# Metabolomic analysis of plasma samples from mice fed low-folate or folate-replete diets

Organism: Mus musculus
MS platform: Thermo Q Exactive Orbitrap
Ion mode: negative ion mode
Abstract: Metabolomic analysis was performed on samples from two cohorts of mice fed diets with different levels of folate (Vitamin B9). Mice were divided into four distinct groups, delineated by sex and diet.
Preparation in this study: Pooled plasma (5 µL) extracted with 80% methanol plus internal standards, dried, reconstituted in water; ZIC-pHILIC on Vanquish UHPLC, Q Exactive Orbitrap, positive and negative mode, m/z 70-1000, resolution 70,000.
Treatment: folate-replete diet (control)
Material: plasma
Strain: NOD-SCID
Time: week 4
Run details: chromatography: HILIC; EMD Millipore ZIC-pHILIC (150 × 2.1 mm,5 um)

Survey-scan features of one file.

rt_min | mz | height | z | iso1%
10.16 | 156.031 | 9.6e4 | - | -
10.16 | 365.003 | 5.4e4 | - | -
10.16 | 386.929 | 5.2e4 | - | -
10.16 | 335.063 | 5.0e4 | - | -
10.16 | 309.055 | 4.3e4 | - | -
10.16 | 194.013 | 3.8e4 | - | -
10.18 | 326.962 | 4.3e5 | 1 | 10
10.18 | 248.984 | 3.8e5 | - | -
10.18 | 212.963 | 2.3e5 | - | -
10.18 | 343.021 | 7.7e4 | - | -
10.18 | 211.002 | 7.5e4 | - | -
10.18 | 137.037 | 6.1e4 | - | -
10.18 | 202.036 | 5.3e4 | - | -
10.18 | 344.973 | 5.0e4 | - | -
10.18 | 382.095 | 4.7e4 | - | -
10.18 | 252.956 | 4.7e4 | - | -
10.18 | 422.950 | 4.1e4 | - | -
10.20 | 192.989 | 2.0e5 | - | -
10.20 | 254.035 | 1.8e5 | - | -
10.20 | 404.940 | 1.2e5 | - | -
10.20 | 241.095 | 7.5e4 | - | -
10.20 | 264.042 | 6.5e4 | - | -
10.20 | 290.100 | 5.3e4 | - | -
10.20 | 334.948 | 4.4e4 | - | -
10.20 | 168.837 | 4.1e4 | - | -
10.20 | 218.811 | 3.9e4 | - | -
10.20 | 272.884 | 3.6e4 | - | -
10.22 | 268.087 | 1.2e5 | 1 | 19
10.22 | 154.999 | 6.2e4 | - | -
10.22 | 170.834 | 5.4e4 | - | -
10.22 | 316.982 | 3.9e4 | - | -
10.22 | 343.996 | 3.6e4 | - | -
10.24 | 220.808 | 4.1e4 | - | -
10.26 | 278.001 | 5.4e4 | - | -
10.26 | 467.142 | 4.3e4 | - | -
10.26 | 370.870 | 3.4e4 | - | -
10.27 | 139.007 | 2.7e5 | - | -
10.27 | 208.935 | 2.6e5 | - | -
10.27 | 164.057 | 2.2e5 | - | -
10.27 | 210.932 | 1.2e5 | - | -
